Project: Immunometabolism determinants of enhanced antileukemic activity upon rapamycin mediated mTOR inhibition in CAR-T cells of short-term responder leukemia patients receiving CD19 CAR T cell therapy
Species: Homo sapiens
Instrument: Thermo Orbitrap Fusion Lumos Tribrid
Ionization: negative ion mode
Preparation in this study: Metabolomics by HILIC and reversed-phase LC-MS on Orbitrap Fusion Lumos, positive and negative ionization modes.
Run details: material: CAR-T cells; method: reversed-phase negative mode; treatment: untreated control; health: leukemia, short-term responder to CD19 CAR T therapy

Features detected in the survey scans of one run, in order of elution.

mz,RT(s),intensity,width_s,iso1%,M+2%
389.0228,805,5.1e5,48,-,-
409.0301,805,4.5e5,56,-,-
461.0432,805,4.3e5,60,-,-
400.9862,805,4.0e5,51,-,-
235.1704,805,3.3e5,3,-,-
415.0576,805,2.8e5,42,-,-
443.0524,805,2.7e5,41,-,-
431.0522,805,2.7e5,44,-,-
336.9732,805,2.4e5,5,-,-
342.0072,805,2.1e5,3,-,-
423.0460,805,2.0e5,43,-,-
457.0301,806,5.2e5,64,-,-
429.0174,806,6.7e5,66,-,-
269.0023,806,5.6e5,233,-,-
391.0203,806,4.7e5,50,-,-
410.9896,806,4.2e5,54,-,-
341.2333,806,3.5e5,11,-,-
403.0385,806,3.1e5,44,-,-
393.0355,806,2.5e5,46,-,-
378.9832,806,2.3e5,36,-,-
627.0286,807,1.7e5,10,-,-
413.0243,807,5.9e5,98,-,-
433.0482,807,5.2e5,57,-,-
351.2176,807,4.5e5,4,-,-
521.0429,807,3.5e5,75,-,-
325.2021,807,2.1e5,3,-,-
575.0346,807,1.8e5,3,-,-
271.1914,808,6.8e5,4,-,-
387.0074,808,6.7e5,53,-,-
388.9856,808,5.1e5,34,-,-
421.0296,808,4.8e5,53,-,-
443.0332,808,3.8e5,66,-,-
435.0452,808,2.5e5,31,-,-
504.9928,808,2.0e5,3,-,-
413.0420,808,3.5e5,51,-,-
258.9813,808,2.2e5,6,-,-
323.1504,809,2.8e5,2,-,-
361.1634,809,2.4e5,2,-,-
427.0206,810,6.2e5,72,-,-
489.0365,810,4.1e5,68,-,-
295.1551,810,2.4e5,2,-,-
425.0423,810,2.1e5,24,-,-
401.0228,810,6.3e5,44,-,-
415.0389,810,2.7e5,53,-,-
513.0557,810,2.2e5,9,-,-
380.9793,810,2.0e5,3,-,-
475.0395,811,3.7e5,59,-,-
609.0384,811,2.4e5,21,-,-
407.0140,811,6.4e5,57,-,-
402.9835,811,2.4e5,32,-,-
583.0014,811,1.9e5,6,-,-
503.0527,812,2.5e5,25,-,-
457.0490,812,2.0e5,15,-,-
392.9982,812,7.3e5,50,-,-
420.9925,812,5.2e5,44,-,-
255.1965,812,3.0e5,5,-,-
249.1496,812,3.0e5,2,-,-
553.0498,812,2.9e5,25,-,-
493.0492,813,3.9e5,52,-,-
484.9863,813,2.1e5,36,-,-
748.5687,813,1.9e5,6,-,-
381.0175,813,7.0e5,105,-,-
467.0335,813,5.7e5,66,-,-
441.0179,813,5.6e5,65,-,-
473.0240,813,5.4e5,58,-,-
433.0298,813,4.6e5,67,-,-
595.0218,813,3.3e5,73,-,-
311.1865,813,2.8e5,3,-,-
391.0386,813,2.0e5,7,-,-
351.0447,813,2.0e5,10,-,-
409.0113,814,7.3e5,55,-,-
404.9987,814,5.9e5,57,-,-
465.0366,814,3.5e5,65,-,-
235.1340,814,2.6e5,3,-,-
416.9808,814,1.9e5,14,-,-
417.0366,815,4.5e5,64,-,-
453.0362,815,3.9e5,49,-,-
473.0428,815,3.2e5,65,-,-
507.0270,815,5.6e5,66,-,-
455.0336,815,3.4e5,67,-,-
235.0976,815,2.1e5,3,-,-
373.0295,815,1.9e5,5,-,-
471.0267,816,5.3e5,50,-,-
356.9791,816,3.7e5,26,-,-
441.0364,816,3.6e5,67,-,-
437.0425,816,2.2e5,25,-,-
428.9804,816,2.2e5,17,-,-
414.9837,816,1.8e5,3,-,-
452.9985,816,7.1e5,49,-,-
263.1652,816,4.3e5,4,-,-
263.1287,816,3.2e5,3,-,-
583.0218,816,2.2e5,7,-,-
447.0642,816,2.2e5,25,-,-
477.0548,816,2.1e5,20,-,-
178.9933,816,2.0e5,25,-,-
463.0590,816,1.9e5,12,-,-
495.0455,817,4.5e5,48,-,-
320.9789,817,2.6e5,12,-,-
842.5545,817,1.9e5,12,-,-
493.0300,817,5.2e5,53,-,-
352.9855,817,4.8e5,63,-,-
368.9793,817,2.9e5,37,-,-
745.5534,817,2.0e5,4,-,-
475.0205,818,7.0e5,65,-,-
432.9924,818,6.7e5,47,-,-
427.0020,818,6.7e5,62,-,-
425.0051,818,6.4e5,56,-,-
511.0204,818,6.1e5,63,-,-
360.9916,818,5.9e5,30,-,-
509.0238,818,5.7e5,70,-,-
461.0240,818,5.7e5,62,-,-
340.9848,818,5.6e5,26,-,-
567.0272,818,4.7e5,63,-,-
412.9863,818,4.1e5,45,-,-
449.0430,818,4.1e5,55,-,-
555.0277,818,3.4e5,83,-,-
315.2542,818,2.8e5,4,-,-
527.0143,818,7.0e5,60,-,-
439.0203,818,6.8e5,51,-,-
459.0085,818,6.4e5,62,-,-
464.9985,818,6.4e5,55,-,-
459.0271,818,5.3e5,61,-,-
539.0337,818,4.4e5,55,-,-
371.0660,818,4.3e5,10,-,-
505.0307,818,4.3e5,52,-,-
465.0547,818,3.7e5,47,-,-
460.9864,818,2.6e5,33,-,-
329.2336,818,2.4e5,16,-,-
176.9979,818,2.1e5,24,-,-
380.9794,818,2.0e5,6,-,-
806.5821,818,1.8e5,6,-,-
483.0272,819,4.8e5,72,-,-
727.0781,819,3.2e5,2,-,-
485.0430,819,2.9e5,54,-,-
507.0456,819,2.7e5,38,-,-
627.0284,819,2.6e5,18,-,-
463.0394,820,4.3e5,58,-,-
448.9864,820,3.4e5,58,-,-
275.0119,820,1.9e5,6,-,-
390.9830,820,2.2e5,4,-,-
525.0364,821,3.7e5,60,-,-
481.0492,821,3.4e5,52,-,-
436.9864,821,3.3e5,64,-,-
505.0493,821,2.6e5,37,-,-
273.1342,821,1.9e5,14,-,-
447.0082,821,7.5e5,59,-,-
499.0204,821,6.8e5,58,-,-
451.0207,821,6.8e5,62,-,-
243.0056,821,2.2e5,4,-,-
481.0298,822,5.6e5,71,-,-
311.2230,822,5.5e5,13,-,-
571.0401,822,3.5e5,67,-,-
498.2627,822,2.7e5,2,-,-
497.0427,822,2.9e5,71,-,-
329.0230,822,1.8e5,3,-,-
477.0370,823,4.4e5,89,-,-
515.0514,823,3.9e5,72,-,-
218.9883,823,2.0e5,9,-,-
485.0046,824,6.9e5,51,-,-
507.0079,824,5.3e5,65,-,-
299.2229,824,4.0e5,5,-,-
414.9829,824,2.3e5,23,-,-
491.0333,824,4.8e5,57,-,-
621.0375,824,2.8e5,11,-,-
581.0053,824,2.2e5,12,-,-
513.0553,824,2.2e5,20,-,-
157.0507,824,1.6e5,6,-,-
437.0047,825,7.4e5,55,-,-
555.0461,825,2.6e5,33,-,-
474.9828,825,1.9e5,7,-,-
543.0272,825,4.4e5,58,-,-
503.0334,825,4.1e5,59,-,-
277.1443,825,3.9e5,5,-,-
497.0609,825,2.9e5,46,-,-
499.0400,826,4.7e5,57,-,-
470.9887,826,3.8e5,47,-,-
282.0981,826,3.1e5,3,-,-
450.9830,826,2.9e5,42,-,-
605.0248,826,2.1e5,3,-,-
491.0146,826,5.9e5,64,-,-
469.0111,827,6.4e5,65,-,-
315.2543,827,4.0e5,5,-,-
487.0399,827,3.3e5,60,-,-
547.0403,827,2.6e5,69,-,-
517.0485,827,1.9e5,3,-,-
457.0111,828,6.5e5,49,-,-
501.0176,828,5.8e5,62,-,-
513.0360,828,5.3e5,57,-,-
523.0210,828,4.8e5,69,-,-
597.0555,828,2.5e5,6,-,-
560.9983,828,2.1e5,15,-,-
497.0049,828,6.3e5,61,-,-
473.2822,828,5.7e5,70,-,-
541.0303,828,4.6e5,55,-,-
506.9890,828,3.2e5,47,-,-
562.9948,828,2.5e5,40,-,-
609.0379,828,2.3e5,6,-,-
659.0358,828,2.0e5,5,-,-
521.0238,829,5.1e5,50,-,-
283.1913,829,3.7e5,6,-,-
